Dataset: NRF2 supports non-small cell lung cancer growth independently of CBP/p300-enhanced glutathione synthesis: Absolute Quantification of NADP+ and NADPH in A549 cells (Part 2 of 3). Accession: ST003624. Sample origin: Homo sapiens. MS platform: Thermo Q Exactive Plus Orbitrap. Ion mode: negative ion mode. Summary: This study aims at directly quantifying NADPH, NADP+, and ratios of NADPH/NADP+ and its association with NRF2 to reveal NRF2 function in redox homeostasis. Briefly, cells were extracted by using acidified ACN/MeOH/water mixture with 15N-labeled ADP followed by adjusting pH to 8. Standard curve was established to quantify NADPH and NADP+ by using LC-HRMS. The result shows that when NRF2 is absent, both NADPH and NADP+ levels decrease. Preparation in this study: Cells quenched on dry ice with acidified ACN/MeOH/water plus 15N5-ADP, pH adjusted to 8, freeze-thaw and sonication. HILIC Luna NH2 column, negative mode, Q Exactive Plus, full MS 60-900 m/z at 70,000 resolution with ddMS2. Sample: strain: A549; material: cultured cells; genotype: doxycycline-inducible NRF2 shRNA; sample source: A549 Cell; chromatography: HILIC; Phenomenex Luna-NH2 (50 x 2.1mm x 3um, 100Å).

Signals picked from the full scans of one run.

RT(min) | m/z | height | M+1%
1.65 | 172.082 | 2.7e5 | -
1.66 | 132.982 | 7.8e5 | -
1.67 | 157.124 | 1.9e5 | -
1.67 | 402.003 | 9.7e4 | -
1.67 | 61.021 | 8.3e4 | -
1.68 | 91.030 | 6.9e4 | -
1.69 | 146.041 | 3.8e5 | -
1.70 | 135.971 | 9.8e5 | -
1.70 | 132.982 | 8.4e5 | -
1.70 | 172.081 | 3.0e5 | -
1.71 | 129.020 | 6.8e4 | -
1.71 | 175.043 | 1.5e6 | -
1.72 | 84.951 | 9.5e5 | -
1.72 | 148.008 | 8.2e5 | 5
1.72 | 73.030 | 5.2e5 | -
1.73 | 135.972 | 8.9e5 | -
1.73 | 141.035 | 6.9e4 | -
1.74 | 172.095 | 2.5e5 | -
1.74 | 76.970 | 3.6e5 | -
1.74 | 216.987 | 1.7e5 | -
1.74 | 490.024 | 9.5e4 | -
1.74 | 172.101 | 7.6e4 | -
1.75 | 80.965 | 8.4e4 | -
1.76 | 84.951 | 1.0e6 | -
1.76 | 94.981 | 1.0e6 | -
1.76 | 137.967 | 6.8e4 | -
1.76 | 172.081 | 3.2e5 | -
1.76 | 179.056 | 1.2e5 | -
1.76 | 60.020 | 7.1e4 | -
1.77 | 157.065 | 1.0e5 | -
1.77 | 172.081 | 3.3e5 | -
1.77 | 80.917 | 6.6e4 | -
1.78 | 175.043 | 1.5e6 | -
1.78 | 73.030 | 4.9e5 | -
1.78 | 83.025 | 3.3e5 | -
1.78 | 76.970 | 3.1e5 | -
1.78 | 224.024 | 2.2e5 | 22
1.78 | 112.986 | 4.2e5 | -
1.78 | 167.021 | 2.3e5 | -
1.78 | 198.104 | 1.6e5 | -
1.78 | 268.182 | 1.3e5 | -
1.79 | 84.951 | 9.9e5 | -
1.79 | 124.002 | 2.4e5 | -
1.79 | 291.008 | 1.4e5 | -
1.79 | 116.929 | 1.3e5 | -
1.79 | 201.123 | 4.9e5 | -
1.79 | 305.023 | 4.3e5 | -
1.79 | 301.167 | 8.6e4 | -
1.81 | 478.987 | 1.6e5 | -
1.81 | 175.043 | 1.2e6 | -
1.81 | 94.981 | 9.8e5 | -
1.82 | 173.108 | 1.0e5 | -
1.83 | 132.982 | 1.4e6 | -
1.83 | 129.056 | 9.4e4 | -
1.84 | 217.023 | 1.1e5 | -
1.84 | 175.043 | 1.2e6 | -
1.84 | 141.012 | 5.2e5 | 8
1.84 | 155.002 | 2.3e5 | -
1.85 | 94.981 | 9.9e5 | -
1.85 | 76.970 | 3.5e5 | -
1.85 | 135.971 | 8.9e5 | -
1.85 | 463.013 | 3.6e5 | -
1.85 | 396.983 | 3.0e5 | -
1.85 | 270.975 | 1.5e5 | -
1.85 | 414.985 | 1.5e5 | 16
1.85 | 217.020 | 1.5e5 | -
1.85 | 472.970 | 1.2e5 | -
1.85 | 216.983 | 1.1e5 | -
1.85 | 176.997 | 1.0e5 | -
1.85 | 228.151 | 9.4e4 | -
1.86 | 448.997 | 1.2e5 | -
1.86 | 524.983 | 9.3e4 | -
1.87 | 90.972 | 1.7e5 | -
1.87 | 199.988 | 1.3e5 | -
1.87 | 65.015 | 1.7e6 | -
1.87 | 178.986 | 2.0e5 | -
1.88 | 284.991 | 1.6e6 | -
1.88 | 381.010 | 1.4e6 | 13
1.88 | 456.996 | 1.1e6 | 14
1.88 | 360.977 | 1.1e6 | 10
1.88 | 84.951 | 8.7e5 | -
1.88 | 366.994 | 3.5e5 | -
1.88 | 442.980 | 3.0e5 | -
1.88 | 378.986 | 2.1e5 | -
1.88 | 235.182 | 1.9e5 | -
1.88 | 301.011 | 1.3e5 | -
1.88 | 204.983 | 9.2e4 | -
1.88 | 554.973 | 8.3e4 | -
1.88 | 132.982 | 1.5e6 | -
1.88 | 314.980 | 7.8e5 | 12
1.88 | 172.082 | 3.2e5 | -
1.88 | 219.999 | 1.5e5 | -
1.88 | 176.989 | 9.2e4 | -
1.89 | 73.030 | 5.2e5 | 4
1.89 | 175.996 | 3.6e5 | -
1.90 | 65.015 | 1.5e6 | -
1.90 | 203.991 | 7.0e5 | -
1.90 | 538.999 | 2.7e5 | -
1.90 | 376.998 | 1.1e5 | -
1.90 | 614.985 | 1.1e5 | -
